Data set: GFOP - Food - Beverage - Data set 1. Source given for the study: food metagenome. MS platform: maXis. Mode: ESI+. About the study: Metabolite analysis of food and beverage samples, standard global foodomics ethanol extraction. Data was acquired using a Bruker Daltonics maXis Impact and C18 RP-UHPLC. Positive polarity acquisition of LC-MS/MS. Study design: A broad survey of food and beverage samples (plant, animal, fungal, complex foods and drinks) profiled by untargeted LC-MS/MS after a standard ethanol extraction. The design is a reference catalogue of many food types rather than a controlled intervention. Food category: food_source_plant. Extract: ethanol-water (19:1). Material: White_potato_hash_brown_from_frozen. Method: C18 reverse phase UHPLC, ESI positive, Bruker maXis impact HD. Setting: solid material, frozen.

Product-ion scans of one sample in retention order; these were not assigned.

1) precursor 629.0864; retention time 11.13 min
{"m_z": [117.087, 157.125, 175.132, 313.273, 319.218, 351.218, 389.248, 409.257, 438.285, 447.289, 467.305, 467.806, 505.326, 563.376, 621.343, 621.406, 627.503, 629.085],
 "ab": [4, 2, 4, 4, 5, 3, 5, 3, 2, 6, 6, 4, 4, 3, 2, 4, 2, 100]}

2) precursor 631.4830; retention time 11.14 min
{"m_z": [337.269, 628.082, 628.418, 628.753, 629.087, 629.422, 629.549, 629.753, 631.484],
 "ab": [5, 6, 9, 100, 97, 64, 3, 29, 73]}

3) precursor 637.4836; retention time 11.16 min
{"m_z": [99.079, 279.231, 339.295, 340.294, 353.267, 617.512, 634.464, 635.452, 635.480, 637.483],
 "ab": [2, 2, 7, 2, 3, 3, 4, 3, 4, 100]}

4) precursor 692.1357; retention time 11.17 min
{"m_z": [80.948, 108.084, 117.091, 313.205, 438.301, 467.314, 504.328, 505.338, 621.428, 637.484, 638.495, 679.463, 689.483, 692.135],
 "ab": [6, 2, 3, 2, 2, 4, 2, 3, 3, 10, 2, 2, 5, 100]}

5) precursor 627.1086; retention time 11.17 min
{"m_z": [175.130, 186.125, 233.175, 313.274, 319.225, 322.201, 322.704, 342.230, 380.249, 380.745, 389.251, 409.271, 410.272, 438.287, 447.292, 448.304, 505.325, 525.861, 540.005, 542.015, 563.370, 621.417, 623.041, 624.034, 625.038, 625.385],
 "ab": [9, 19, 9, 19, 10, 10, 10, 10, 11, 16, 11, 16, 9, 13, 26, 12, 13, 9, 11, 16, 12, 23, 14, 100, 12, 11]}

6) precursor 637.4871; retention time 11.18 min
{"m_z": [108.088, 121.099, 337.270, 339.285, 373.245, 447.298, 563.377, 617.515, 634.479, 635.475, 637.489],
 "ab": [2, 2, 2, 3, 2, 2, 2, 2, 3, 3, 100]}

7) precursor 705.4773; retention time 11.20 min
{"m_z": [335.167, 409.279, 468.300, 637.366, 637.488, 638.489, 639.490, 702.536, 703.526],
 "ab": [3, 4, 4, 3, 100, 47, 7, 3, 18]}

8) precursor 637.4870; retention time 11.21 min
{"m_z": [121.103, 135.119, 339.294, 340.308, 617.522, 634.479, 635.482, 635.537, 637.487],
 "ab": [3, 4, 13, 4, 4, 10, 6, 4, 100]}

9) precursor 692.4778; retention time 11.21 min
{"m_z": [80.950, 117.091, 186.125, 389.252, 445.292, 447.298, 505.334, 621.424, 637.484, 638.499, 689.525, 692.475],
 "ab": [3, 3, 3, 2, 4, 3, 3, 4, 16, 7, 3, 100]}

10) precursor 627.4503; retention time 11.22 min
{"m_z": [313.198, 319.228, 331.206, 371.240, 380.253, 389.258, 390.258, 409.270, 409.770, 438.304, 447.295, 505.339, 525.361, 563.389, 564.396, 583.391, 622.425, 624.044, 625.043, 625.407],
 "ab": [27, 13, 16, 30, 15, 30, 16, 43, 14, 37, 41, 44, 15, 30, 20, 13, 13, 100, 21, 18]}

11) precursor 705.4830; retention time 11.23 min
{"m_z": [90.978, 335.266, 637.487, 638.492, 639.492, 703.517, 703.559],
 "ab": [5, 4, 100, 44, 9, 5, 6]}

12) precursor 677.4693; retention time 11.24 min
{"m_z": [117.091, 259.173, 380.244, 424.283, 447.299, 453.294, 482.331, 505.340, 535.349, 563.387, 593.394, 651.436, 674.509, 675.467, 675.530, 677.465],
 "ab": [3, 2, 2, 4, 2, 3, 2, 3, 2, 2, 3, 2, 6, 3, 8, 100]}

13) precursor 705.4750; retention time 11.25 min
{"m_z": [637.489, 638.492, 639.492, 703.549],
 "ab": [100, 36, 8, 17]}

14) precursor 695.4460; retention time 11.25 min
{"m_z": [80.948, 82.946, 637.488, 638.496, 677.804, 692.139, 692.402, 692.477, 692.810, 693.143, 693.478, 693.817],
 "ab": [10, 6, 50, 21, 4, 57, 5, 100, 60, 24, 18, 6]}

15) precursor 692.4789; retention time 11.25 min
{"m_z": [637.485, 638.486, 689.512, 692.477],
 "ab": [32, 6, 7, 100]}

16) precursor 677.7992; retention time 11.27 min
{"m_z": [366.234, 409.267, 447.312, 453.292, 477.308, 482.826, 511.339, 563.385, 603.418, 621.420, 674.507, 675.525, 677.801],
 "ab": [2, 4, 2, 2, 3, 2, 2, 2, 2, 3, 4, 7, 100]}

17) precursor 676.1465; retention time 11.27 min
{"m_z": [380.252, 395.261, 424.279, 447.301, 453.297, 460.304, 505.337, 673.517, 674.516],
 "ab": [20, 30, 19, 41, 25, 19, 21, 100, 40]}

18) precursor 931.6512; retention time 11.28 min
{"m_z": [87.045, 99.083, 157.126, 389.259, 417.244, 475.301, 533.332, 591.379, 649.429, 737.513, 765.498, 823.538, 881.582, 928.652, 929.186, 931.640],
 "ab": [4, 3, 4, 4, 3, 5, 3, 4, 4, 3, 3, 3, 3, 3, 3, 100]}

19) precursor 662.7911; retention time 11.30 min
{"m_z": [117.092, 157.124, 175.134, 321.244, 383.405, 438.295, 447.294, 505.343, 622.432, 659.532, 660.538, 662.790],
 "ab": [3, 3, 3, 3, 2, 3, 3, 2, 3, 33, 20, 100]}

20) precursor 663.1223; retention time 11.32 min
{"m_z": [373.244, 381.385, 402.271, 409.275, 431.295, 433.289, 447.300, 467.318, 647.656, 659.531, 660.531, 661.473, 661.546, 663.124],
 "ab": [3, 2, 2, 2, 2, 2, 4, 2, 3, 20, 29, 4, 49, 100]}

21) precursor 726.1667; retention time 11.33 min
{"m_z": [448.309, 659.526, 661.540, 685.436, 686.440, 723.495, 723.536, 724.520, 726.165],
 "ab": [3, 3, 4, 3, 6, 4, 4, 4, 100]}

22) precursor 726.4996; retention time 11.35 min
{"m_z": [99.079, 175.134, 389.256, 409.269, 439.284, 497.330, 623.412, 659.527, 661.542, 685.453, 686.456, 723.520, 724.801, 726.500],
 "ab": [2, 2, 2, 3, 6, 2, 2, 2, 4, 3, 3, 4, 2, 100]}

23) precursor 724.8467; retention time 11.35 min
{"m_z": [175.136, 439.292, 447.293, 468.298, 497.324, 563.383, 659.529, 685.446],
 "ab": [100, 48, 48, 57, 52, 52, 53, 64]}

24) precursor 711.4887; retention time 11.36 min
{"m_z": [117.093, 388.254, 429.283, 446.276, 475.306, 573.499, 621.416, 709.518, 711.485],
 "ab": [4, 4, 4, 4, 4, 18, 4, 6, 100]}

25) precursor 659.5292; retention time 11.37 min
{"m_z": [175.132, 186.126, 321.248, 323.262, 339.288, 340.293, 375.249, 377.274, 389.254, 402.267, 431.288, 433.285, 447.297, 460.300, 460.805, 467.317, 603.554, 604.544, 622.414, 656.482, 656.947, 657.517, 657.607, 659.530],
 "ab": [1, 2, 5, 2, 5, 1, 2, 3, 2, 2, 3, 2, 3, 2, 2, 2, 2, 2, 2, 3, 2, 13, 2, 100]}

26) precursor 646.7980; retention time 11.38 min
{"m_z": [117.093, 175.136, 342.223, 351.225, 379.248, 380.250, 380.753, 389.250, 409.270, 438.292, 438.796, 445.285, 447.298, 467.311, 467.816, 496.330, 496.837, 505.342, 506.351, 525.863, 563.383, 621.429],
 "ab": [35, 26, 35, 49, 35, 45, 44, 37, 57, 66, 29, 28, 100, 41, 37, 33, 44, 52, 27, 42, 33, 43]}

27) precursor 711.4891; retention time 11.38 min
{"m_z": [117.091, 347.209, 380.250, 431.278, 446.290, 573.485, 663.465, 709.514, 711.489],
 "ab": [5, 3, 2, 3, 4, 4, 3, 3, 100]}

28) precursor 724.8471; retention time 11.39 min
{"m_z": [157.108, 352.222, 526.350, 555.367, 563.386, 621.428, 659.534, 685.449, 722.502],
 "ab": [87, 77, 79, 100, 77, 75, 88, 94, 72]}

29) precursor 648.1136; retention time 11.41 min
{"m_z": [117.089, 157.106, 175.136, 186.126, 313.199, 351.233, 371.249, 380.242, 380.277, 380.760, 389.252, 400.271, 409.272, 438.292, 438.799, 447.300, 467.317, 467.813, 496.334, 496.834, 505.344, 506.349, 525.357, 554.373, 563.377, 621.416, 632.093, 648.114],
 "ab": [1, 1, 1, 2, 2, 1, 1, 2, 1, 2, 2, 2, 1, 4, 2, 4, 2, 1, 3, 1, 3, 1, 2, 1, 2, 2, 1, 100]}

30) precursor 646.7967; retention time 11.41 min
{"m_z": [117.092, 157.105, 175.135, 313.201, 331.214, 351.230, 351.726, 371.244, 371.749, 380.251, 389.255, 409.271, 438.294, 438.798, 439.294, 447.295, 448.306, 467.316, 467.822, 487.329, 496.332, 505.343, 506.334, 554.376, 555.387, 563.387, 621.424, 622.433],
 "ab": [70, 31, 51, 51, 27, 45, 26, 51, 24, 58, 87, 100, 88, 58, 28, 91, 34, 99, 27, 25, 58, 80, 27, 31, 24, 56, 62, 31]}

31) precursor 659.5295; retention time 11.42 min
{"m_z": [319.230, 321.242, 322.252, 339.296, 373.247, 460.318, 489.341, 656.441, 656.509, 656.699, 656.937, 657.514, 659.532],
 "ab": [5, 7, 4, 10, 3, 3, 3, 5, 4, 10, 5, 15, 100]}

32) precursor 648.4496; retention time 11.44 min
{"m_z": [87.046, 117.093, 157.121, 186.125, 244.172, 313.193, 331.215, 351.228, 371.247, 380.250, 389.254, 409.271, 409.773, 438.293, 438.795, 447.297, 467.315, 467.813, 496.334, 505.343, 525.362, 525.856, 563.381, 621.424, 622.423, 632.426, 645.933, 648.448],
 "ab": [1, 1, 1, 1, 1, 1, 1, 2, 1, 3, 3, 3, 1, 3, 1, 4, 3, 2, 2, 3, 2, 1, 2, 2, 2, 2, 1, 100]}

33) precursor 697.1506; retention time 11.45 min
{"m_z": [380.252, 395.254, 424.275, 447.296, 453.306, 453.800, 467.326, 482.322, 505.352, 525.361, 651.442, 679.473, 697.149],
 "ab": [3, 3, 3, 2, 3, 3, 3, 2, 2, 2, 2, 3, 100]}

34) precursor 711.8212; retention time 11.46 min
{"m_z": [165.103, 380.251, 389.263, 417.270, 496.341, 505.334, 533.351, 573.496, 621.430, 709.530, 711.823],
 "ab": [3, 2, 2, 3, 2, 2, 3, 7, 2, 2, 100]}

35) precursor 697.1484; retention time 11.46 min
{"m_z": [337.207, 361.225, 380.244, 424.279, 438.291, 467.312, 505.342, 511.337, 569.379, 621.424, 651.434, 679.466, 697.147],
 "ab": [2, 2, 3, 2, 2, 3, 3, 2, 2, 3, 2, 3, 100]}

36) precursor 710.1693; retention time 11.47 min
{"m_z": [388.255, 389.262, 417.270, 446.290, 447.299, 474.323, 504.335, 505.338, 562.378, 573.503, 621.427, 679.469, 706.812],
 "ab": [73, 89, 63, 90, 89, 71, 70, 58, 59, 92, 68, 100, 64]}

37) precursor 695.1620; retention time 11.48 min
{"m_z": [157.109, 175.136, 313.206, 389.259, 402.264, 419.273, 438.297, 453.299, 482.312, 511.335, 621.423, 679.465],
 "ab": [90, 61, 66, 65, 58, 64, 69, 99, 59, 72, 100, 66]}

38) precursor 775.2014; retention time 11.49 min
{"m_z": [570.391, 639.498, 771.586, 772.591, 773.541, 773.599, 773.673, 775.199],
 "ab": [5, 5, 10, 5, 6, 19, 28, 100]}

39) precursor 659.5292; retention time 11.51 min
{"m_z": [319.230, 321.245, 375.250, 656.439, 656.688, 656.947, 657.449, 657.519, 657.778, 659.530],
 "ab": [2, 2, 2, 2, 2, 2, 2, 5, 3, 100]}

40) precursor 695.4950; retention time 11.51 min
{"m_z": [80.949, 175.131, 331.214, 389.259, 395.253, 409.271, 424.278, 496.333, 621.423, 639.503, 640.506, 693.453],
 "ab": [42, 19, 16, 16, 25, 17, 16, 16, 18, 100, 26, 19]}

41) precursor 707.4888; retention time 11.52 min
{"m_z": [639.503, 640.506, 641.510],
 "ab": [100, 43, 9]}

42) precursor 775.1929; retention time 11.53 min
{"m_z": [87.045, 639.504, 640.505, 771.523, 771.577, 772.591, 773.597, 773.668, 775.197],
 "ab": [5, 20, 9, 5, 11, 8, 22, 23, 100]}

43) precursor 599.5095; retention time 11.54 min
{"m_z": [79.057, 81.072, 93.072, 95.086, 97.102, 105.074, 107.087, 109.101, 119.088, 121.103, 123.119, 133.100, 135.120, 137.137, 147.119, 149.133, 151.147, 161.135, 175.152, 245.231, 263.235, 264.246, 599.512],
 "ab": [4, 9, 5, 15, 6, 6, 4, 7, 8, 5, 9, 9, 6, 6, 7, 6, 4, 5, 7, 5, 18, 6, 100]}

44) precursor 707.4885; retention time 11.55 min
{"m_z": [325.212, 639.505, 640.508, 641.510, 704.232, 705.468],
 "ab": [4, 100, 46, 19, 4, 4]}

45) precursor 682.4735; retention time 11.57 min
{"m_z": [375.242, 433.278, 460.809, 467.312, 489.319, 489.845, 613.481, 614.489, 679.481, 682.472],
 "ab": [3, 3, 3, 4, 4, 3, 12, 5, 7, 100]}

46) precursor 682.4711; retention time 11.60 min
{"m_z": [402.762, 460.314, 496.335, 505.340, 613.504, 679.496, 680.495, 682.473],
 "ab": [4, 4, 3, 3, 6, 13, 9, 100]}

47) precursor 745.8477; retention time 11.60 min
{"m_z": [439.277, 743.570, 745.848],
 "ab": [4, 5, 100]}

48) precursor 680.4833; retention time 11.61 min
{"m_z": [431.289, 563.391, 607.412, 613.491, 677.405, 677.514, 678.533],
 "ab": [47, 47, 45, 82, 72, 100, 65]}

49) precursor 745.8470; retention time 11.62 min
{"m_z": [132.105, 743.601, 745.846],
 "ab": [8, 6, 100]}

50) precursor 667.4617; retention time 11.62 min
{"m_z": [233.179, 337.279, 409.273, 447.297, 496.335, 505.344, 525.361, 621.443, 667.462],
 "ab": [10, 11, 6, 8, 7, 7, 6, 6, 100]}

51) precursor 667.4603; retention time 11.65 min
{"m_z": [87.045, 117.094, 157.124, 186.128, 273.189, 331.211, 351.232, 371.248, 380.248, 389.254, 409.267, 438.290, 438.799, 447.299, 467.319, 467.816, 468.329, 496.832, 505.341, 506.349, 563.362, 621.431, 667.461],
 "ab": [2, 4, 2, 2, 2, 3, 3, 2, 2, 3, 3, 6, 3, 3, 2, 2, 2, 2, 3, 2, 2, 2, 100]}
